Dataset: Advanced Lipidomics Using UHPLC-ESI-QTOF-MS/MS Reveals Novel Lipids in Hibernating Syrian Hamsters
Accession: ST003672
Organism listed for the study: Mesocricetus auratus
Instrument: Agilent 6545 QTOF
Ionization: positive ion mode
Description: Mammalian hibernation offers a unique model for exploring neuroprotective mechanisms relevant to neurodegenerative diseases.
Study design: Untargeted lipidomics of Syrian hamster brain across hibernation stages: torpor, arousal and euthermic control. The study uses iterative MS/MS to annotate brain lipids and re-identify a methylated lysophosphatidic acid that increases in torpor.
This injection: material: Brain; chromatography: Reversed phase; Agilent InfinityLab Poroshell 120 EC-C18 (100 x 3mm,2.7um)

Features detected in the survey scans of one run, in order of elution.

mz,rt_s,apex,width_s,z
871.716,876,6.4e2,10,1
881.757,877,6.4e2,11,-
435.265,877,5.3e2,41,-
143.125,880,4.8e2,16,-
339.001,881,6.5e2,9,-
234.185,883,5.6e2,13,-
350.326,883,4.8e2,24,-
327.002,884,5.6e2,9,-
267.016,886,4.9e2,24,-
327.381,887,4.6e2,11,-
226.988,887,4.6e2,7,-
166.159,888,4.4e2,5,-
934.891,888,4.5e2,8,1
169.134,889,4.7e2,5,-
157.141,889,4.7e2,8,-
311.006,889,5.7e2,13,-
859.715,890,5.5e2,15,-
370.991,891,5.0e2,26,-
327.201,892,5.5e2,75,-
906.833,892,5.3e2,17,-
764.573,892,5.7e2,103,-
159.000,892,5.2e2,21,-
128.125,892,5.1e2,3,-
839.788,892,8.1e2,17,-
425.366,892,5.1e2,44,-
151.096,893,6.4e2,102,-
564.358,893,5.8e2,14,-
385.178,893,5.4e2,20,-
557.446,893,5.1e2,185,-
880.815,894,1.7e3,15,1
905.828,894,7.8e2,17,-
838.784,894,1.1e3,17,-
843.741,894,5.8e2,13,-
469.393,895,6.9e2,83,-
242.284,895,4.9e2,26,-
239.022,895,4.5e2,21,-
405.368,896,5.4e2,36,-
931.843,896,4.6e2,12,1
172.115,897,4.6e2,16,-
118.123,897,5.0e2,21,-
104.107,899,6.4e2,4,-
479.405,899,4.9e2,25,-
480.989,899,5.7e2,12,-
185.167,899,4.7e2,2,-
428.375,899,4.5e2,19,-
688.520,900,5.0e2,6,-
456.285,900,5.0e2,34,-
768.986,901,4.5e2,29,-
400.344,901,5.1e2,6,-
401.347,901,4.8e2,14,-
452.993,902,4.6e2,11,-
429.289,903,7.2e2,87,-
435.265,904,5.3e2,28,-
429.377,904,4.6e2,18,-
216.959,906,4.5e2,32,-
392.288,907,4.6e2,8,-
112.112,907,1.5e3,190,-
312.362,908,4.6e2,5,-
226.987,908,4.5e2,6,-
157.140,908,5.8e2,24,-
131.163,908,5.0e2,10,-
350.326,909,4.9e2,15,-
423.337,909,4.7e2,26,-
449.395,910,4.8e2,10,-
152.107,910,4.6e2,3,-
172.096,910,4.6e2,3,-
425.366,910,4.5e2,47,-
150.113,911,4.7e2,6,-
945.858,911,1.4e3,9,-
453.398,911,4.7e2,24,-
185.167,912,4.5e2,2,-
946.862,912,9.0e2,9,1
919.843,913,1.7e3,9,-
325.227,913,5.7e2,3,-
904.831,913,5.3e2,8,-
234.185,913,5.3e2,27,-
921.852,913,5.5e2,11,-
100.076,913,5.9e2,11,-
436.999,914,6.8e2,12,-
920.847,914,1.2e3,7,-
873.730,914,9.9e2,7,1
878.816,914,6.3e2,11,1
857.756,915,9.8e2,7,1
198.993,915,5.0e2,58,-
445.381,915,5.4e2,26,-
196.181,916,5.3e2,9,-
572.991,916,4.9e2,37,-
660.990,917,5.6e2,38,-
166.159,917,5.6e2,2,-
327.381,917,4.6e2,29,-
665.460,918,4.9e2,52,-
239.022,919,4.5e2,17,-
452.993,919,4.5e2,14,-
541.450,920,4.6e2,13,-
104.107,921,4.4e2,13,-
143.125,923,5.2e2,7,-
881.564,923,4.7e2,119,-
423.337,923,4.5e2,10,-
572.452,924,6.6e2,75,-
131.162,924,4.8e2,14,-
234.185,926,7.4e2,5,-
435.265,926,5.4e2,56,-
157.140,927,5.0e2,15,-
370.991,927,4.8e2,9,-
400.343,928,5.0e2,14,-
242.284,928,5.0e2,17,-
178.134,929,4.7e2,27,-
196.180,929,4.6e2,15,-
294.206,929,4.4e2,6,-
590.464,930,4.9e2,14,-
670.988,930,4.8e2,22,-
644.995,932,5.9e2,185,-
541.451,932,4.7e2,9,-
155.154,934,1.8e3,253,-
172.115,934,5.8e2,6,-
164.921,935,4.6e2,3,-
907.844,936,9.0e2,18,-
311.007,936,5.3e2,20,-
644.494,936,6.5e2,13,-
686.981,936,5.4e2,3,-
866.813,936,4.6e2,21,-
284.331,937,1.6e3,412,-
908.848,937,6.5e2,9,1
401.347,937,4.9e2,26,-
385.179,938,4.5e2,7,-
142.140,939,6.2e2,3,-
688.520,940,5.5e2,41,-
196.181,941,4.5e2,8,-
768.986,941,4.4e2,12,-
157.140,942,5.1e2,12,-
430.389,943,1.9e3,413,-
672.526,943,4.4e2,23,-
556.442,945,1.3e3,416,-
463.316,947,4.8e2,67,-
128.125,947,6.5e2,5,-
131.162,947,5.6e2,11,-
267.017,947,4.4e2,27,-
421.362,948,4.8e2,18,-
142.140,948,5.3e2,2,-
239.022,948,5.0e2,4,-
311.007,949,5.5e2,16,-
140.143,949,6.1e2,21,-
327.381,949,4.9e2,22,-
452.993,949,4.6e2,23,-
409.321,949,5.4e2,51,-
107.966,950,4.5e2,2,-
401.348,951,5.5e2,18,-
242.006,952,4.6e2,5,-
340.393,953,8.0e2,18,-
431.392,953,6.5e2,34,-
447.348,954,4.6e2,9,-
198.993,954,5.6e2,36,-
128.125,954,5.3e2,4,-
234.185,954,4.8e2,15,-
456.285,954,4.9e2,59,-
230.248,955,5.7e2,23,-
242.284,955,5.0e2,24,-
590.465,955,4.8e2,10,-
453.399,955,4.5e2,15,-
124.112,955,1.8e3,361,-
670.989,956,5.8e2,7,-
226.992,956,4.6e2,3,-
126.111,956,1.1e3,26,-
294.206,958,4.8e2,8,-
435.379,958,6.7e2,23,-
118.123,958,4.9e2,21,-
947.875,958,9.6e2,8,-
104.107,959,4.7e2,8,-
234.185,960,4.6e2,9,-
948.878,960,7.0e2,8,-
449.395,960,5.0e2,6,-
906.848,960,4.4e2,7,1
902.765,961,6.7e2,8,-
881.836,961,1.4e3,8,1
131.162,961,4.9e2,24,-
885.787,962,1.0e3,8,1
350.326,962,4.8e2,38,-
660.989,962,4.6e2,9,-
901.762,962,1.2e3,7,-
641.590,962,4.7e2,36,-
377.330,963,5.0e2,42,-
405.368,963,4.6e2,15,-
479.405,963,4.8e2,20,-
227.001,965,5.5e2,5,-
118.123,966,5.1e2,5,-
311.006,967,5.5e2,8,-
370.991,967,4.8e2,10,-
399.023,968,4.9e2,2,-
327.201,969,5.5e2,23,-
608.385,969,4.9e2,2,-
196.181,970,5.4e2,33,-
157.140,970,5.1e2,9,-
405.368,970,4.9e2,8,-
457.321,970,4.8e2,18,-
216.959,971,4.8e2,18,-
522.597,971,4.6e2,4,-
239.022,971,4.8e2,19,-
688.520,972,5.4e2,24,-
104.107,972,4.6e2,13,-
128.125,973,5.2e2,12,-
505.386,973,1.6e3,413,-
465.362,974,9.4e2,100,-
393.008,974,4.7e2,14,-
421.362,974,4.6e2,9,-
641.590,975,5.3e2,105,-
453.398,976,5.9e2,52,-
399.022,977,5.0e2,2,-
395.306,977,4.9e2,18,-
118.123,977,4.7e2,11,-
230.248,978,4.8e2,22,-
159.037,979,7.2e2,35,-
935.875,979,6.7e2,21,1
644.995,979,5.0e2,72,-
234.185,980,4.6e2,14,-
764.573,981,5.0e2,78,-
660.990,981,5.0e2,14,-
447.346,983,4.6e2,9,-
224.128,983,5.6e2,37,-
267.017,983,4.7e2,11,-
178.134,984,4.5e2,8,-
401.348,984,4.6e2,3,-
333.335,985,7.7e2,4,-
196.180,986,5.2e2,42,-
457.321,986,4.9e2,20,-
332.331,987,1.8e3,412,-
497.424,987,5.6e2,68,-
216.959,988,5.0e2,11,-
131.162,988,5.2e2,38,-
118.123,990,5.3e2,53,-
366.995,991,4.5e2,6,-
385.178,991,4.4e2,49,-
128.126,991,5.7e2,2,-
164.921,992,4.7e2,20,-
327.001,992,4.7e2,40,-
110.084,993,4.5e2,3,-
452.993,993,4.4e2,23,-
159.000,993,7.3e2,16,-
157.141,993,5.8e2,27,-
601.473,993,4.6e2,18,-
234.185,994,4.5e2,12,-
244.954,994,4.5e2,16,-
327.381,994,5.1e2,25,-
670.988,995,5.1e2,50,-
463.316,995,4.9e2,82,-
445.381,995,4.8e2,13,-
669.622,995,5.7e2,162,-
198.993,996,6.4e2,51,-
435.265,996,5.3e2,111,-
164.921,996,4.9e2,8,-
607.017,996,4.5e2,10,-
226.989,996,4.4e2,7,-
405.368,997,4.9e2,9,-
401.348,997,4.7e2,1,-
104.107,998,4.9e2,11,-
377.330,998,5.3e2,71,-
100.076,999,5.9e2,17,-
129.109,999,4.6e2,6,-
230.248,1000,4.4e2,27,-
537.394,1004,5.0e2,62,-
150.113,1006,4.5e2,13,-
350.326,1006,5.1e2,17,-
313.024,1006,4.9e2,5,-
433.004,1008,6.3e2,39,-
242.284,1009,4.8e2,6,-
445.381,1009,4.6e2,9,-
409.321,1010,5.4e2,29,-
395.305,1011,4.6e2,35,-
285.030,1011,4.9e2,52,-
401.348,1011,4.9e2,23,-
226.987,1011,4.8e2,6,-
151.096,1012,6.2e2,22,-
457.321,1013,5.2e2,53,-
572.990,1013,5.2e2,78,-
497.425,1013,4.5e2,24,-
423.337,1013,4.5e2,8,-
100.075,1014,4.9e2,7,-
665.460,1015,5.1e2,14,-
913.820,1016,1.2e3,9,-
449.395,1016,4.7e2,8,-
601.474,1016,4.5e2,8,-
395.356,1016,5.1e2,34,-
385.178,1016,4.8e2,28,-
914.822,1017,8.0e2,10,-
931.796,1017,4.7e2,7,-
300.202,1017,8.1e2,74,-
421.363,1017,5.6e2,16,-
929.793,1017,1.3e3,8,-
242.284,1017,4.6e2,8,-
768.985,1018,5.2e2,118,-
327.002,1018,4.5e2,11,-
350.326,1018,4.4e2,10,-
405.368,1018,5.0e2,21,-
388.317,1018,5.7e2,43,-
456.285,1018,5.4e2,6,-
143.125,1018,4.5e2,21,-
930.796,1019,8.1e2,9,-
224.128,1020,5.3e2,8,-
234.185,1020,5.3e2,10,-
425.366,1020,5.2e2,85,-
142.141,1021,4.6e2,7,-
104.107,1022,4.8e2,5,-
615.487,1022,4.5e2,16,-
370.990,1023,4.6e2,14,-
101.107,1024,9.1e2,19,-
323.007,1024,8.3e2,5,-
157.170,1024,9.6e2,28,-
131.162,1024,5.3e2,14,-
453.398,1026,5.4e2,17,-
100.112,1027,5.4e2,41,-
128.126,1027,5.1e2,6,-
357.147,1028,6.3e2,108,-
660.990,1029,4.6e2,64,-
140.143,1029,4.5e2,21,-
589.529,1030,5.4e2,2,-
388.254,1030,1.4e3,272,-
107.966,1032,4.9e2,5,-
327.201,1032,5.7e2,97,-
350.326,1032,4.9e2,21,-
425.366,1033,5.9e2,9,-
143.126,1033,6.0e2,7,-
447.343,1034,4.4e2,3,-
445.382,1034,4.7e2,10,-
601.473,1034,4.6e2,9,-
409.320,1035,4.5e2,20,-
339.001,1036,7.2e2,15,-
169.134,1037,4.8e2,2,-
963.906,1037,8.7e2,12,-
104.107,1037,5.1e2,21,-
370.991,1037,4.5e2,40,-
128.125,1038,5.6e2,4,-
198.993,1038,5.2e2,19,-
169.170,1038,6.1e2,139,-
216.959,1039,5.0e2,14,-
431.392,1039,6.1e2,26,-
157.140,1039,5.4e2,34,-
242.284,1039,4.6e2,27,-
964.910,1040,6.4e2,12,-
672.525,1040,4.7e2,28,-
234.185,1040,5.7e2,5,-
327.382,1041,4.7e2,17,-
425.366,1042,4.8e2,10,-
198.185,1042,1.6e3,340,-
452.993,1043,4.4e2,10,-
421.004,1043,7.2e2,17,-
143.126,1043,5.3e2,11,-
131.162,1044,4.9e2,4,-
480.988,1045,5.7e2,54,-
239.022,1045,5.2e2,13,-
178.134,1045,5.0e2,13,-
464.994,1046,7.9e2,271,-
213.045,1046,6.4e2,10,-
564.359,1046,5.3e2,45,-
128.126,1046,4.8e2,6,-
241.040,1048,1.2e3,179,-
285.030,1048,4.7e2,19,-
243.978,1048,5.3e2,9,-
234.186,1048,4.5e2,4,-
256.998,1049,7.9e2,24,-
129.109,1049,4.4e2,2,-
214.253,1051,7.8e2,9,-
114.111,1051,6.9e2,10,-
670.988,1051,5.6e2,55,-
100.076,1052,6.1e2,34,-
572.452,1052,5.1e2,2,-
578.987,1053,5.5e2,30,-
572.990,1053,5.0e2,36,-
118.123,1053,4.7e2,14,-
104.107,1054,5.3e2,19,-
395.305,1054,6.1e2,19,-
152.144,1055,9.1e2,5,-
150.113,1055,5.3e2,13,-
238.093,1055,4.8e2,6,-
210.196,1055,4.6e2,2,-
392.288,1055,4.6e2,13,-
453.398,1056,4.7e2,35,-
395.356,1056,4.5e2,8,-
363.311,1056,4.4e2,11,-
537.395,1057,5.4e2,71,-
360.362,1058,6.5e2,35,-
520.333,1058,6.9e2,7,-
425.366,1058,5.1e2,18,-
588.985,1059,4.8e2,29,-
405.368,1060,4.9e2,30,-
881.565,1061,4.7e2,5,-
591.024,1061,4.5e2,5,-
157.141,1062,4.8e2,4,-
392.287,1062,4.5e2,13,-
171.156,1063,8.5e2,33,-
497.425,1063,5.2e2,54,-
702.536,1063,4.9e2,15,-
172.115,1063,5.0e2,15,-
128.126,1064,5.6e2,9,-
226.988,1064,6.3e2,8,-
285.335,1064,5.6e2,6,-
284.993,1065,8.2e2,57,-
457.321,1066,4.6e2,15,-
185.013,1066,1.2e3,171,-
244.954,1066,4.9e2,11,-
305.303,1067,1.5e3,14,-
100.075,1067,4.6e2,3,-
